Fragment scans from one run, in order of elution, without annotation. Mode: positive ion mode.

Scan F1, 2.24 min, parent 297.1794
strong: 235.0755 253.0856 279.0646 297.1768
medium: 144.0567 207.0807
weak: 63.0136 155.8030 279.1656 280.0680

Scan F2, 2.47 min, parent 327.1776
strong: 327.1769
weak: 81.9153 97.8939 123.0432 222.1596 238.9530 255.8539 263.0709 279.8657 281.0800 309.0741

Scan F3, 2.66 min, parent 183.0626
strong: 56.9651 113.9636 123.0442 123.0802 131.9741 161.0121 179.0221
medium: 95.0489

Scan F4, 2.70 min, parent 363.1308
strong: 363.1325
weak: 100.0415 103.9962

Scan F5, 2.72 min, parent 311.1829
strong: 311.1825
medium: 265.0860
weak: 123.0415 198.8454

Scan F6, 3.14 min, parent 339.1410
strong: 339.1440
medium: 153.0516 209.0785
weak: 60.0886 89.1076 126.9562 163.0762 187.0964

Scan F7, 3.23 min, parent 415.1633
strong: 245.0693 263.0796 415.1642
medium: 227.0586
weak: 117.8344 136.9639 171.0313 246.0743 270.0892 283.8737

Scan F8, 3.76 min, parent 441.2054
strong: 177.0544
medium: 145.0282 265.1540
weak: 107.0482 147.0444 148.9209 178.0575 222.1471 370.7971 387.1217 388.1231 414.1375

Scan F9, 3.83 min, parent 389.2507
strong: 389.2499
weak: 103.9561 196.9182 295.7275

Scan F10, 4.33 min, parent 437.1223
strong: 437.1226
medium: 279.0651 333.1115
weak: 56.0642 73.0231 121.0282 201.0184 253.0094 280.0735 320.9043 323.0565 334.1142 351.1261 351.8042 385.4009 395.1128

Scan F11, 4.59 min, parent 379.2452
strong: 379.2460
weak: 67.0898 138.9939 357.1577

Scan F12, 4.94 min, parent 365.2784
strong: 126.0521 240.2323 262.2142 307.2718
medium: 54.0270 88.9722 95.9536 124.8559 131.1383 148.1228 167.0107 203.8756

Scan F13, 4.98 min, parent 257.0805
strong: 131.0490 140.0680 153.0183 257.0800
weak: 103.0553 105.0707 195.0425

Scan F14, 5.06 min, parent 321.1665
strong: 321.1669
weak: 195.2287 248.0797

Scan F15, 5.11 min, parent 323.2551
strong: 323.2552
medium: 265.1056
weak: 75.8803 110.9542 111.8456 199.1844 218.8422

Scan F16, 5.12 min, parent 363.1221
strong: 363.1225
weak: 52.0654 59.9545 69.9999 77.0819 79.0269 156.8247 167.0707 194.8097 215.7973 263.0693 297.3285

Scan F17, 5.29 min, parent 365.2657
strong: 365.2659
weak: 101.1294 120.9575 150.8154 169.2020 193.0825 336.2718 349.3410

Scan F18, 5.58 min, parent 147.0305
strong: 124.0148
medium: 123.9642 142.0254
weak: 97.0075 119.0490 122.0191 147.0307

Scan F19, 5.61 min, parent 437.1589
strong: 263.0699 317.1169 377.1379
medium: 264.0756 335.1275 378.1416
weak: 215.0694 239.0699 265.0846 281.0809 318.1199 395.1490

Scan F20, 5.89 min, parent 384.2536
strong: 320.2555 384.2534
medium: 123.0414 137.0569
weak: 55.9958 91.1015 95.0857 99.9506 132.8745 156.8579

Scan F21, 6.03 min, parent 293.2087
strong: 293.2085
weak: 81.0700 95.0852 233.1152 235.0938 265.1814

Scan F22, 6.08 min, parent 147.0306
strong: 124.0148
medium: 123.9642 142.0253
weak: 97.0075 119.0855 122.0189 147.0308

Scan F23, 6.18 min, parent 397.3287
strong: 209.0782 397.3286
medium: 119.0854 121.1021 123.0414 271.1603
weak: 87.0624 97.0432 173.0633

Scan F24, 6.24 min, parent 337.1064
strong: 337.1061
medium: 283.0580
weak: 64.9777 193.0821 193.8837

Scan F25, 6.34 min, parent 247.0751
strong: 124.0868 247.0750
weak: 50.0408 104.1203 108.9198 111.1044 245.2197

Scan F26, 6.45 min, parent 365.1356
strong: 365.1355
weak: 347.2585

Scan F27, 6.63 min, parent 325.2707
strong: 325.2711
medium: 123.0417
weak: 137.0570 179.0673 237.1098 258.9681

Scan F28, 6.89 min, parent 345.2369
strong: 106.0499 345.2382
medium: 123.0416
weak: 60.0448 175.9115

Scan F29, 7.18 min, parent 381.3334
strong: 381.3336
weak: 58.9954 90.9854 123.0415 209.0781 319.6972

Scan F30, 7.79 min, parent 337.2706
strong: 337.2711
medium: 64.9777
weak: 81.0700 83.0856 95.0856 115.0655 141.0796 166.1531 176.9571 279.1199

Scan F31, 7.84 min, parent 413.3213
strong: 413.3224
medium: 123.0414 209.0770

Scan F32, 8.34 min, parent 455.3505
strong: 455.3519
medium: 123.0415
weak: 62.9592 177.1632 205.1591 208.0128 267.1209 295.1531

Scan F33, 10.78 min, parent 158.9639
strong: 90.9766
weak: 84.1046

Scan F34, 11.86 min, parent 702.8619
strong: 90.9766 158.9640 226.9515
medium: 362.9263
weak: 163.8079 332.0354 430.9125 629.0720 635.5556

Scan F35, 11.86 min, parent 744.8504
strong: 64.9777 200.9518
medium: 336.9268
weak: 91.8695 98.1069 127.9136 158.9637 226.9517 255.1520 725.9492

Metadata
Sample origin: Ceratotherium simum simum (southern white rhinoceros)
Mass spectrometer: Q Exactive
Preparation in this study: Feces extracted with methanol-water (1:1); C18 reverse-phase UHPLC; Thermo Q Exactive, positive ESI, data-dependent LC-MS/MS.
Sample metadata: method: C18 reverse phase, positive ESI, Q Exactive; sex: female; health: healthy; material: feces; extract: methanol-water (1:1)
Dataset: SD Zoo - Rhino fecal samples 2019
Repository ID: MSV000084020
